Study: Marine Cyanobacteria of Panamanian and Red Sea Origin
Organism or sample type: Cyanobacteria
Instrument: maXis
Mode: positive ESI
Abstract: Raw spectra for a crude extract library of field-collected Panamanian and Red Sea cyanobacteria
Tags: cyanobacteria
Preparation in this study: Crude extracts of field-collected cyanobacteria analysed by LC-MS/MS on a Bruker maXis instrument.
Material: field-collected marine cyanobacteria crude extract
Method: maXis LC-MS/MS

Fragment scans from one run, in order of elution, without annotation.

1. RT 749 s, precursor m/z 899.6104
{"peaks": [[233.1534, 621], [314.1764, 466], [331.1173, 427], [332.1760, 470], [342.1675, 378], [344.1862, 388], [349.1295, 820], [360.1779, 621], [370.1641, 364], [406.1802, 999], [407.1909, 577], [462.2570, 388], [839.5736, 611], [842.5665, 572], [845.5319, 446], [895.5768, 461], [896.6795, 373], [897.5731, 577]]}

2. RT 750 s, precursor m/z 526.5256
{"peaks": [[105.0692, 107], [109.1005, 108], [135.1164, 185], [147.1188, 157], [149.1329, 144], [191.1805, 119], [201.1647, 128], [217.2037, 105], [256.2300, 379], [257.2281, 164], [284.2576, 862], [285.2610, 193], [312.2908, 719], [313.2907, 212], [316.3222, 121], [337.2707, 103], [508.5039, 227], [526.5186, 999]]}

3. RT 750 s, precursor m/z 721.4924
{"peaks": [[204.0932, 119], [237.0763, 126], [249.0726, 133], [260.2328, 184], [267.0854, 526], [285.0976, 122], [486.3777, 157], [544.5051, 101], [607.3564, 156], [609.3643, 101], [661.4602, 200], [701.5417, 99], [706.5605, 318], [718.5225, 212], [718.6110, 153], [719.4701, 542], [719.6201, 125], [721.4848, 999]]}

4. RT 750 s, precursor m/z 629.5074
{"peaks": [[124.0475, 64], [185.1014, 43], [262.2508, 117], [283.2681, 62], [294.2442, 74], [351.2227, 97], [364.2963, 65], [390.3008, 47], [481.3907, 51], [543.4084, 62], [620.8007, 61], [626.5571, 70], [627.2617, 58], [627.3145, 74], [627.5917, 41], [627.9093, 43], [629.4995, 999]]}

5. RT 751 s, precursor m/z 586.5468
{"peaks": [[156.0955, 365], [268.2980, 483], [278.2814, 870], [279.2864, 674], [296.2975, 634], [305.8217, 365], [332.3230, 432], [344.1603, 370], [445.7214, 376], [506.2137, 348], [550.5099, 342], [568.5295, 999], [568.6042, 376], [569.5330, 494], [572.5491, 516], [583.2782, 505], [584.4765, 438], [584.5159, 477]]}

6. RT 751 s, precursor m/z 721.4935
{"peaks": [[139.0858, 71], [236.1458, 84], [237.0691, 70], [239.0936, 122], [265.0695, 100], [267.0852, 342], [285.0997, 152], [304.1456, 94], [335.2187, 78], [487.3873, 106], [607.3466, 190], [624.4825, 72], [661.4572, 130], [662.4678, 71], [706.6110, 74], [718.4758, 94], [719.4670, 829], [721.4847, 999]]}

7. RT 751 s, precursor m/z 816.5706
{"peaks": [[213.0893, 231], [231.0981, 278], [259.0945, 427], [287.0894, 264], [288.0915, 278], [305.1014, 754], [306.1023, 357], [323.1135, 607], [361.1574, 280], [453.2505, 278], [647.3810, 376], [704.4365, 353], [756.5433, 380], [759.4960, 623], [760.5091, 271], [761.5083, 392], [813.5588, 663], [814.5526, 999]]}

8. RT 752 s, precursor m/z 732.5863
{"peaks": [[122.0962, 402], [236.1499, 999], [244.8329, 356], [265.1734, 419], [282.2780, 413], [366.2802, 344], [450.3216, 551], [468.3295, 620], [475.2762, 344], [500.3903, 781], [523.2644, 350], [537.2642, 350], [562.3616, 459], [622.3849, 511], [729.3908, 390], [729.5898, 448], [730.5226, 838], [730.5848, 448]]}

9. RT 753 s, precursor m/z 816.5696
{"peaks": [[259.0984, 564], [265.1069, 146], [277.1060, 306], [287.0869, 217], [305.1018, 563], [306.1006, 165], [323.1117, 973], [324.1245, 426], [379.1728, 161], [588.3463, 165], [704.4231, 186], [753.5333, 214], [754.5345, 389], [756.5287, 183], [759.4950, 408], [760.5084, 280], [813.5521, 579], [814.5526, 999]]}

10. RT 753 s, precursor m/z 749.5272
{"peaks": [[76.0481, 319], [181.0927, 319], [218.9957, 516], [239.1275, 299], [257.2256, 541], [274.2538, 299], [275.2348, 482], [300.2814, 415], [495.2114, 285], [574.5178, 999], [709.3765, 304], [710.3835, 405], [736.5814, 695], [745.5224, 400], [745.5656, 381], [746.4177, 294], [746.5444, 473], [747.5051, 560]]}

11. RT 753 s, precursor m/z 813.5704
{"peaks": [[231.0975, 315], [283.1185, 311], [287.0878, 337], [290.1701, 304], [305.1057, 999], [323.1075, 702], [362.1577, 724], [453.2478, 351], [463.3023, 293], [492.2826, 344], [699.4681, 366], [704.4282, 373], [753.5314, 619], [754.5399, 500], [756.5367, 471], [759.4976, 311], [809.5821, 416], [810.7875, 402]]}

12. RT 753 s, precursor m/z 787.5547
{"peaks": [[305.1469, 351], [306.1530, 184], [346.2195, 172], [365.2331, 178], [409.2795, 196], [492.1756, 223], [516.2435, 315], [615.4058, 312], [705.5388, 416], [707.5376, 190], [727.5224, 999], [727.5803, 244], [728.5164, 321], [731.5472, 265], [754.5583, 247], [783.4818, 220], [783.5756, 223], [785.5834, 294]]}

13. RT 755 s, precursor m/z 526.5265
{"peaks": [[182.1899, 76], [238.2532, 58], [256.2267, 591], [257.2288, 146], [266.2873, 40], [284.2585, 999], [285.2614, 194], [286.2619, 62], [288.2855, 48], [312.2892, 740], [313.2922, 158], [314.2955, 49], [316.3231, 53], [508.5051, 159], [509.5091, 78], [510.4892, 49], [526.5187, 909]]}

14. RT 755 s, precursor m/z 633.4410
{"peaks": [[161.0964, 137], [195.0721, 146], [232.1339, 163], [297.1366, 188], [393.1925, 143], [409.1835, 317], [450.2541, 222], [521.3066, 999], [522.3085, 171], [577.3682, 202], [613.4624, 247], [627.1953, 140], [630.4727, 191], [630.5248, 267], [630.5674, 311], [631.4381, 314], [631.5090, 168], [631.5801, 219]]}

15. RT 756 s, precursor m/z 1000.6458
{"peaks": [[271.0933, 231], [273.1207, 235], [307.1755, 324], [343.1715, 231], [352.1900, 413], [370.1956, 343], [386.2014, 255], [398.1969, 312], [416.1969, 278], [427.3224, 231], [444.1977, 837], [563.3406, 247], [828.4908, 309], [940.6074, 999], [941.6112, 278], [942.6210, 440], [997.6622, 320], [998.6772, 567]]}

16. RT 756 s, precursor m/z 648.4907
{"peaks": [[154.1236, 79], [173.1267, 95], [176.1103, 82], [190.1218, 197], [217.1209, 97], [226.1223, 103], [280.2762, 81], [286.1414, 179], [304.1517, 156], [332.2283, 99], [378.2224, 183], [379.2337, 102], [406.2230, 145], [645.4495, 126], [645.4864, 87], [645.5933, 95], [646.4982, 127], [648.4811, 999]]}

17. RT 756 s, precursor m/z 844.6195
{"peaks": [[146.1153, 123], [147.1208, 95], [163.1155, 135], [291.1920, 109], [311.2602, 96], [503.2433, 97], [549.2574, 96], [563.2266, 99], [565.2399, 225], [565.2825, 144], [619.2968, 112], [841.5391, 81], [841.6830, 331], [841.8281, 136], [842.5781, 126], [842.6863, 254], [842.8169, 100], [844.6107, 999]]}

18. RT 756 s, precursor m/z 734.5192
{"peaks": [[205.0887, 303], [207.1035, 398], [235.0922, 489], [236.1482, 565], [251.0912, 354], [272.1520, 375], [277.1081, 430], [279.0850, 759], [323.1090, 328], [468.3290, 434], [474.3715, 423], [509.2361, 540], [621.3555, 926], [622.3656, 467], [673.4644, 438], [731.6143, 423], [732.4708, 317], [732.5726, 999]]}

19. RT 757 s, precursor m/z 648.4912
{"peaks": [[190.1234, 333], [191.1239, 101], [226.1244, 152], [245.1158, 94], [286.1440, 276], [322.1626, 114], [332.2194, 125], [360.2127, 136], [378.2254, 224], [379.2295, 114], [406.2166, 150], [407.2251, 117], [645.5145, 171], [646.4618, 111], [646.4969, 124], [646.5471, 138], [646.5918, 106], [648.4844, 999]]}

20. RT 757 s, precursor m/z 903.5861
{"peaks": [[309.1342, 249], [313.1000, 144], [331.1193, 203], [346.1638, 178], [349.1301, 249], [388.1699, 209], [503.2440, 191], [537.2544, 183], [538.2520, 433], [539.2626, 144], [565.2459, 365], [607.2556, 153], [608.2567, 156], [625.2665, 450], [626.2748, 224], [900.5889, 364], [901.5779, 390], [903.5743, 999]]}

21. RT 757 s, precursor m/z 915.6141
{"peaks": [[122.0963, 109], [311.1160, 119], [351.1087, 126], [354.1727, 95], [355.1721, 94], [418.1836, 108], [559.2471, 145], [591.2601, 282], [592.2648, 116], [607.2638, 94], [635.2974, 110], [636.3077, 111], [638.2922, 103], [749.5403, 106], [854.5895, 131], [856.5917, 100], [913.5917, 158], [915.6045, 999]]}

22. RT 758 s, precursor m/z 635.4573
{"peaks": [[105.0691, 22], [122.0971, 34], [172.1238, 21], [312.2933, 31], [353.2288, 40], [409.1875, 45], [411.1993, 67], [412.1990, 22], [521.3123, 77], [522.3087, 37], [523.3242, 172], [524.3271, 85], [579.3849, 33], [632.6025, 28], [633.4368, 282], [633.5510, 42], [633.6044, 22], [635.4497, 999]]}

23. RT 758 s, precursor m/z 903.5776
{"peaks": [[285.1109, 101], [303.1287, 122], [309.1271, 97], [349.1303, 176], [364.1710, 126], [521.2520, 120], [537.2477, 129], [538.2541, 289], [539.2639, 181], [565.2454, 395], [566.2491, 200], [581.2720, 130], [607.2508, 127], [624.2597, 124], [625.2621, 470], [626.2703, 128], [899.5976, 99], [903.5662, 999]]}

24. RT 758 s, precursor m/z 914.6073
{"peaks": [[351.1141, 86], [354.1764, 71], [372.1763, 96], [378.1930, 66], [388.2505, 66], [400.1792, 76], [418.1846, 146], [531.2398, 66], [591.2625, 77], [592.2630, 76], [635.3144, 85], [854.5732, 125], [855.5855, 108], [856.5982, 86], [911.5983, 102], [911.6512, 132], [912.6578, 150], [914.5945, 999]]}

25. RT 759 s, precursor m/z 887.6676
{"peaks": [[531.2452, 95], [535.2682, 68], [539.2330, 71], [547.2371, 281], [549.2449, 92], [591.2535, 77], [594.2772, 83], [606.2408, 140], [607.2559, 398], [608.2565, 164], [609.2654, 365], [610.2740, 116], [775.5311, 89], [884.6364, 92], [884.6568, 71], [885.5524, 591], [885.6703, 92], [887.6573, 999]]}

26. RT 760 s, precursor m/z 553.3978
{"peaks": [[95.0943, 7], [250.2541, 22], [251.2571, 9], [268.2639, 8], [276.2645, 7], [284.2622, 7], [310.2791, 12], [312.2978, 9], [313.1809, 152], [314.1854, 26], [315.1822, 12], [519.4951, 7], [534.5016, 10], [536.5096, 18], [550.6275, 15], [551.3697, 9], [551.6333, 7], [553.3896, 999]]}

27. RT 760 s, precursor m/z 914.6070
{"peaks": [[326.1733, 42], [332.1903, 62], [351.1114, 52], [354.1690, 72], [378.1883, 51], [382.1644, 59], [400.1732, 82], [418.1840, 138], [419.1909, 50], [591.2558, 95], [605.2413, 56], [854.5787, 158], [855.5739, 82], [856.5931, 75], [857.5934, 58], [911.6427, 76], [912.6547, 46], [914.5938, 999]]}

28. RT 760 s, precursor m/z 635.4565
{"peaks": [[108.0803, 81], [124.1316, 50], [171.1101, 49], [215.1198, 54], [311.3133, 52], [353.2429, 74], [409.1760, 65], [467.2556, 60], [521.2960, 96], [522.3156, 86], [523.3265, 162], [524.3206, 105], [551.2638, 50], [632.4750, 54], [633.4348, 671], [633.5490, 70], [633.6068, 81], [635.4476, 999]]}

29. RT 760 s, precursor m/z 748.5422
{"peaks": [[189.0887, 332], [200.0912, 416], [211.0647, 226], [228.0857, 580], [246.0927, 243], [423.1994, 257], [506.3440, 360], [576.3857, 731], [636.4090, 357], [666.5365, 268], [688.5039, 999], [689.5141, 296], [711.3665, 257], [745.4354, 268], [745.4770, 318], [746.5343, 315], [746.5804, 298], [746.7485, 363]]}

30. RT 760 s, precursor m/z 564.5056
{"peaks": [[145.1009, 145], [159.1162, 132], [179.1793, 118], [257.2261, 418], [258.2323, 182], [264.2711, 92], [272.2587, 172], [274.2537, 320], [275.2379, 363], [276.2390, 182], [314.2715, 123], [368.3158, 157], [528.4751, 293], [529.4905, 116], [546.4880, 999], [547.4908, 500], [548.4960, 97], [548.5370, 94]]}
